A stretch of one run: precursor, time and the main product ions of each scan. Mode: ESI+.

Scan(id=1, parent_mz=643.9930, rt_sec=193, ions=[(138.066,10),(149.058,100),(150.064,11),(177.054,10),(215.022,19),(223.152,12),(259.027,10),(260.944,12),(282.080,22),(283.083,11),(307.018,12),(327.152,12),(330.065,10),(337.013,11),(356.100,17),(364.661,10),(365.132,16),(370.378,11),(387.061,24),(389.979,12),(390.113,15),(399.650,11),(407.214,12),(438.220,13),(475.067,12),(520.986,10),(573.902,11),(582.022,12),(592.134,10),(602.027,37),(603.031,15),(621.589,10),(622.030,11),(636.877,12),(641.004,53),(641.511,33)])

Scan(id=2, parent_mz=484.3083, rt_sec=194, ions=[(97.028,27),(100.074,37),(105.034,42),(110.068,26),(147.047,34),(149.055,26),(157.081,27),(172.117,26),(173.080,63),(179.003,51),(193.052,26),(197.006,47),(215.021,100),(227.961,30),(249.040,40),(255.080,30),(260.938,25),(264.995,33),(267.938,26),(306.190,26),(312.193,29),(316.091,27),(317.081,27),(338.107,36),(352.246,31),(371.048,31),(373.962,26),(375.259,27),(375.951,30),(378.086,33),(391.081,43),(410.047,26),(420.278,38),(436.038,34),(438.293,72),(439.301,36)])

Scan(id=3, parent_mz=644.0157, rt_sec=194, ions=[(82.945,4),(147.035,5),(149.028,4),(149.057,18),(183.039,4),(185.124,7),(203.107,4),(220.027,4),(232.057,5),(247.927,4),(303.136,5),(315.115,5),(324.980,4),(334.103,13),(338.112,5),(369.831,4),(375.903,7),(396.170,5),(416.096,5),(433.117,5),(434.085,7),(435.050,5),(437.093,4),(519.010,6),(527.990,4),(548.993,5),(562.190,5),(582.006,4),(590.762,4),(602.031,15),(622.040,6),(634.379,7),(640.998,16),(641.205,5),(641.508,14),(644.013,100)])

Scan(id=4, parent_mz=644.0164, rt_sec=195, ions=[(80.949,5),(135.122,5),(147.045,10),(147.082,5),(149.059,13),(151.071,6),(177.053,5),(199.107,5),(264.923,5),(276.169,7),(276.944,6),(316.947,5),(332.054,5),(332.933,5),(334.145,5),(359.035,6),(427.084,7),(437.971,4),(458.515,5),(459.978,4),(470.125,6),(470.913,6),(496.246,6),(498.024,9),(527.937,7),(535.565,5),(562.001,6),(574.945,6),(582.025,5),(601.991,5),(602.026,11),(604.021,5),(622.035,8),(622.920,5),(640.996,26),(644.009,100)])

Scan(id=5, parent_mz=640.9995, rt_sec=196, ions=[(145.024,22),(169.129,18),(185.138,22),(196.984,24),(198.021,20),(215.141,19),(233.041,17),(248.095,20),(271.930,19),(287.085,22),(290.045,24),(298.057,28),(306.073,19),(330.953,19),(334.098,62),(338.103,36),(343.078,18),(364.955,21),(376.727,27),(389.044,18),(408.063,22),(408.164,27),(443.104,30),(462.224,22),(473.553,22),(496.246,24),(498.226,21),(519.114,21),(530.632,22),(541.936,18),(543.138,19),(595.347,20),(602.014,21),(617.483,18),(637.125,19),(640.996,100)])

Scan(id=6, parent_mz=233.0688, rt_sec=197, ions=[(105.033,89),(107.075,57),(146.957,51),(197.006,79),(201.011,58),(209.062,58),(214.106,45),(215.021,100),(215.072,43),(217.107,36),(225.156,55),(229.988,34)])

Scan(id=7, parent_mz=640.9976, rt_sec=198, ions=[(149.054,62),(164.066,37),(172.952,44),(185.127,39),(206.061,34),(226.084,44),(229.239,46),(237.081,39),(241.161,48),(249.113,35),(251.140,48),(275.172,32),(277.095,37),(320.192,34),(322.215,35),(326.163,38),(336.928,34),(355.962,56),(358.893,35),(362.076,32),(389.104,35),(410.068,34),(413.153,32),(416.056,35),(422.001,32),(437.904,32),(476.533,55),(492.755,37),(512.592,35),(547.336,39),(559.017,32),(560.184,34),(583.254,44),(586.149,39),(602.013,100),(639.351,58)])

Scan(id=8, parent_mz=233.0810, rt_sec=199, ions=[(105.036,8),(137.016,7),(147.103,5),(148.986,6),(153.130,5),(160.986,5),(175.037,5),(175.114,4),(182.921,6),(191.091,5),(192.076,5),(197.009,19),(207.980,5),(209.069,8),(211.998,5),(215.021,6),(222.065,5),(228.964,4),(233.078,100)])

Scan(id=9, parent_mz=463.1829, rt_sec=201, ions=[(122.015,5),(126.020,5),(133.104,5),(150.059,9),(155.110,4),(184.947,4),(195.027,5),(198.093,4),(199.158,7),(201.126,4),(205.149,4),(213.040,4),(219.085,7),(238.056,4),(245.906,3),(253.195,6),(265.071,4),(270.033,5),(270.951,3),(288.096,4),(291.095,5),(292.986,4),(295.081,5),(299.109,4),(306.184,3),(328.779,5),(369.082,4),(374.671,9),(382.014,4),(384.722,4),(404.904,5),(432.669,5),(456.261,5),(460.676,4),(461.213,4),(463.184,100)])

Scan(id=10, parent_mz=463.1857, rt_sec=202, ions=[(102.970,6),(104.052,8),(125.035,10),(146.077,7),(150.067,6),(153.062,6),(169.094,7),(176.042,6),(179.102,7),(189.007,6),(203.024,5),(225.107,9),(227.765,5),(235.115,8),(248.977,7),(255.023,5),(261.023,7),(275.020,5),(277.211,8),(278.959,7),(281.162,8),(286.998,5),(288.083,8),(301.098,9),(322.025,6),(337.095,9),(338.940,8),(351.012,9),(371.054,6),(390.162,7),(391.020,5),(393.106,6),(441.249,5),(448.154,7),(461.253,6),(463.184,100)])

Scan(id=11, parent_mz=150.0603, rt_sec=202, ions=[(89.060,5),(95.047,4),(99.002,4),(105.033,73),(106.037,15),(110.066,5),(122.012,4),(128.023,6),(128.061,7),(132.104,4),(132.963,5),(132.992,4),(145.983,5),(150.064,100)])

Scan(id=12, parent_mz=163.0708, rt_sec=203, ions=[(100.966,5),(105.031,54),(106.038,8),(116.965,11),(128.023,10),(145.030,5),(151.064,10),(152.018,7),(163.073,100)])

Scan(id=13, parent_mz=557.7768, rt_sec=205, ions=[(121.033,5),(143.107,5),(150.070,7),(154.935,5),(163.059,5),(205.099,8),(207.109,6),(217.069,5),(230.007,7),(244.199,5),(245.111,6),(248.838,6),(255.216,6),(276.982,6),(295.097,9),(337.101,5),(375.045,6),(416.085,5),(439.181,5),(442.544,6),(449.211,6),(457.204,8),(457.714,20),(458.211,14),(487.040,6),(487.551,12),(511.149,7),(512.610,5),(518.748,6),(527.585,9),(527.779,31),(528.278,22),(528.761,13),(529.260,6),(555.219,6),(557.774,100)])

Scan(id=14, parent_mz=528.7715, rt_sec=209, ions=[(85.026,1),(97.026,1),(105.030,1),(115.041,2),(123.116,2),(126.135,2),(131.054,1),(133.052,3),(146.054,1),(147.118,2),(148.120,1),(149.063,3),(161.126,1),(163.069,2),(165.055,1),(177.053,3),(215.015,1),(217.053,1),(223.060,2),(251.128,2),(256.217,2),(339.074,2),(389.054,1),(416.349,6),(417.362,3),(453.198,1),(457.209,3),(457.712,3),(471.005,1),(513.141,1),(519.768,7),(520.251,2),(520.772,3),(527.119,2),(527.241,3),(528.776,100)])

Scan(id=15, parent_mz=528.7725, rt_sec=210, ions=[(105.032,2),(133.050,3),(143.086,3),(145.050,7),(160.991,3),(161.134,5),(176.117,3),(177.054,6),(213.111,2),(213.150,3),(218.069,2),(223.068,2),(229.189,2),(230.002,3),(240.875,2),(245.028,3),(251.076,2),(255.210,3),(276.146,3),(278.345,3),(304.940,3),(308.054,3),(357.043,2),(410.271,4),(412.275,4),(416.352,11),(457.201,5),(457.706,5),(463.749,3),(472.547,3),(479.157,3),(487.540,2),(503.187,2),(520.784,5),(527.157,3),(528.773,100)])

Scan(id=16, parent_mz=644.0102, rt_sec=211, ions=[(121.003,5),(148.070,5),(149.036,4),(149.058,26),(167.999,5),(186.782,5),(197.012,5),(243.945,4),(256.886,6),(258.947,5),(267.030,5),(282.084,4),(292.935,5),(307.091,9),(316.959,4),(317.818,5),(327.114,4),(328.077,7),(335.286,5),(369.169,6),(371.077,4),(457.723,4),(525.975,5),(582.014,5),(593.136,4),(602.025,13),(602.106,4),(609.349,4),(617.983,5),(620.092,4),(640.346,6),(641.015,15),(641.349,8),(641.516,9),(642.050,6),(644.008,100)])

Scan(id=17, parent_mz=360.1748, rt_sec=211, ions=[(105.034,19),(106.034,4),(128.069,3),(149.059,4),(158.113,4),(163.075,100),(164.078,20),(189.998,3),(199.012,3),(209.079,5),(210.965,3),(211.065,4),(215.067,4),(218.081,5),(221.051,4),(230.125,3),(235.076,3),(243.933,3),(247.928,3),(251.126,3),(253.981,3),(256.768,4),(268.021,3),(283.062,3),(297.991,4),(316.174,3),(327.174,4),(327.237,3),(327.950,4),(335.882,3),(343.311,3),(350.283,3),(358.102,4),(358.262,5)])

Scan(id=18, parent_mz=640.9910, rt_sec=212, ions=[(115.083,29),(149.063,43),(157.060,20),(167.085,20),(223.131,23),(227.096,22),(247.924,34),(259.993,24),(260.928,23),(265.097,20),(278.214,19),(282.082,26),(283.921,25),(285.066,27),(299.104,23),(327.156,19),(334.093,32),(337.090,31),(338.105,24),(340.420,23),(347.018,21),(366.148,25),(373.421,19),(407.936,27),(464.209,23),(475.038,23),(478.085,20),(492.148,23),(541.988,20),(545.006,32),(556.103,27),(579.008,26),(594.979,22),(602.021,100),(623.045,23),(640.997,98)])

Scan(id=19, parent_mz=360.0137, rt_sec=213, ions=[(85.027,4),(105.033,25),(114.051,5),(121.070,5),(141.067,4),(146.061,7),(148.068,3),(163.075,100),(164.078,3),(177.097,6),(185.031,3),(185.092,5),(195.127,3),(225.120,5),(236.001,4),(241.891,5),(252.035,4),(255.036,4),(255.107,5),(262.923,4),(267.998,4),(275.280,3),(280.081,3),(289.706,7),(294.985,5),(306.207,5),(329.039,5),(341.233,5),(346.950,3),(358.170,12),(358.264,5)])

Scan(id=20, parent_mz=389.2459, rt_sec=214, ions=[(130.064,4),(142.012,3),(148.040,5),(149.008,3),(149.050,4),(150.983,4),(160.997,6),(195.003,4),(197.014,6),(198.139,4),(207.061,3),(209.066,3),(212.916,4),(238.928,4),(239.102,4),(245.139,4),(261.045,5),(267.051,5),(271.934,3),(294.945,4),(317.010,4),(327.850,4),(329.079,4),(330.961,3),(336.181,4),(346.077,3),(347.999,4),(349.190,4),(354.056,5),(355.181,5),(359.169,4),(360.193,4),(369.009,5),(371.273,6),(387.238,29),(389.251,100)])

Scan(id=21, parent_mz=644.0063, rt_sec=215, ions=[(130.069,4),(139.054,3),(149.059,10),(150.064,3),(162.054,3),(225.137,3),(238.045,3),(259.820,4),(272.112,4),(273.024,3),(273.110,3),(282.085,3),(290.931,3),(308.023,3),(313.988,3),(315.129,4),(316.121,3),(337.044,4),(358.988,3),(422.017,3),(491.539,3),(525.016,3),(530.291,3),(539.025,3),(579.086,3),(597.322,4),(602.029,4),(609.160,5),(617.185,5),(622.049,4),(632.192,3),(637.970,4),(641.003,23),(641.245,4),(641.504,6),(644.011,100)])

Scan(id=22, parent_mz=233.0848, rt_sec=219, ions=[(105.036,100),(117.003,20),(121.902,23),(131.972,25),(143.073,27),(150.930,23),(160.992,23),(167.943,24),(175.007,30),(176.077,20),(177.084,30),(178.052,38),(179.000,30),(192.973,25),(196.993,21),(197.017,30),(197.116,64),(207.058,26),(208.973,23),(209.039,40),(209.061,29),(210.948,23),(211.016,19),(214.997,24),(215.034,23),(218.076,92),(228.943,27)])

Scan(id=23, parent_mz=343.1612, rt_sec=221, ions=[(95.083,2),(105.033,23),(106.035,6),(109.100,2),(112.088,2),(121.073,2),(128.078,4),(143.098,3),(149.007,3),(149.063,3),(153.087,3),(161.095,2),(163.031,6),(163.075,100),(164.077,11),(166.083,2),(190.120,3),(190.962,2),(196.970,2),(212.940,2),(213.105,2),(215.023,2),(251.782,4),(262.128,2),(263.051,2),(267.122,2),(268.890,2),(273.100,2),(276.948,2),(285.019,2),(290.086,2),(299.016,2),(312.215,3),(341.095,2),(341.191,2),(341.268,4)])

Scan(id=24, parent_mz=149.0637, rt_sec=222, ions=[(81.105,4),(102.969,4),(105.033,100),(108.052,5),(121.029,4),(122.020,6),(130.084,11),(131.076,7),(146.025,4)])

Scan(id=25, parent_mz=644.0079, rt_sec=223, ions=[(135.001,8),(149.058,43),(160.984,6),(173.051,5),(184.084,5),(217.126,6),(226.922,7),(244.924,6),(249.044,7),(282.091,6),(286.057,6),(309.187,8),(329.165,8),(337.103,8),(339.234,6),(363.854,8),(369.856,6),(370.390,6),(371.082,5),(376.055,5),(395.033,7),(400.938,7),(434.118,6),(437.999,6),(487.072,9),(493.039,8),(505.072,7),(511.230,6),(511.992,6),(558.277,6),(571.990,6),(602.021,20),(604.029,6),(640.953,6),(642.263,6),(644.009,100)])

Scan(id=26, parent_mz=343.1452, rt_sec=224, ions=[(93.873,2),(105.032,27),(106.034,3),(149.009,2),(157.073,2),(163.039,4),(163.075,100),(164.077,14),(165.090,3),(165.166,2),(167.952,2),(177.006,2),(177.128,2),(187.968,2),(191.105,2),(196.077,3),(209.061,2),(212.997,2),(217.078,1),(224.114,2),(247.116,2),(252.147,2),(253.128,2),(261.018,2),(265.055,2),(266.083,2),(269.032,1),(283.013,2),(285.135,2),(287.025,1),(295.029,1),(295.229,2),(301.140,1),(318.947,2),(324.168,2),(327.198,2)])

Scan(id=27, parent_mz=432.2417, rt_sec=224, ions=[(80.020,6),(125.096,11),(153.002,7),(155.086,7),(162.067,6),(170.962,8),(173.111,9),(173.808,7),(197.016,13),(228.105,7),(232.111,7),(241.079,8),(246.009,8),(280.228,7),(293.210,33),(303.068,8),(305.124,12),(308.078,7),(311.218,12),(314.715,7),(341.083,7),(348.105,6),(350.219,7),(374.732,6),(388.791,6),(389.037,6),(395.027,7),(398.237,20),(399.671,6),(414.227,11),(416.243,10),(421.167,8),(430.147,7),(430.232,17),(430.327,13),(432.242,100)])

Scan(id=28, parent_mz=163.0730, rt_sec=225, ions=[(105.033,47),(106.036,12),(117.057,4),(123.083,5),(137.051,13),(138.073,6),(139.939,7),(139.983,4),(140.028,5),(140.982,5),(160.073,4),(163.076,100)])

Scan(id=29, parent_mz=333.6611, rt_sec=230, ions=[(89.059,1),(105.033,4),(106.039,2),(149.003,1),(149.059,100),(150.062,11),(151.067,1),(221.121,1),(261.929,1)])

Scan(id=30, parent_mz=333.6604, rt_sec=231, ions=[(89.062,1),(105.035,5),(109.099,1),(113.134,1),(123.114,1),(149.059,100),(150.063,11),(170.083,1),(178.995,1),(187.039,1),(197.109,2),(234.125,1),(244.304,1),(265.140,1)])

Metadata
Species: Homo sapiens
Mass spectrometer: impact
Preparation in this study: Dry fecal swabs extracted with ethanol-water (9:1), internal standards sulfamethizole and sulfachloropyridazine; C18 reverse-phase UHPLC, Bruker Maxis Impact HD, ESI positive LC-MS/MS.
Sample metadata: time: day 2; material: feces; method: C18 reverse phase, ESI positive, Maxis Impact HD; clinical group: healthy; extract: ethanol-water (9:1)
Project: Malawi Legume Study
MassIVE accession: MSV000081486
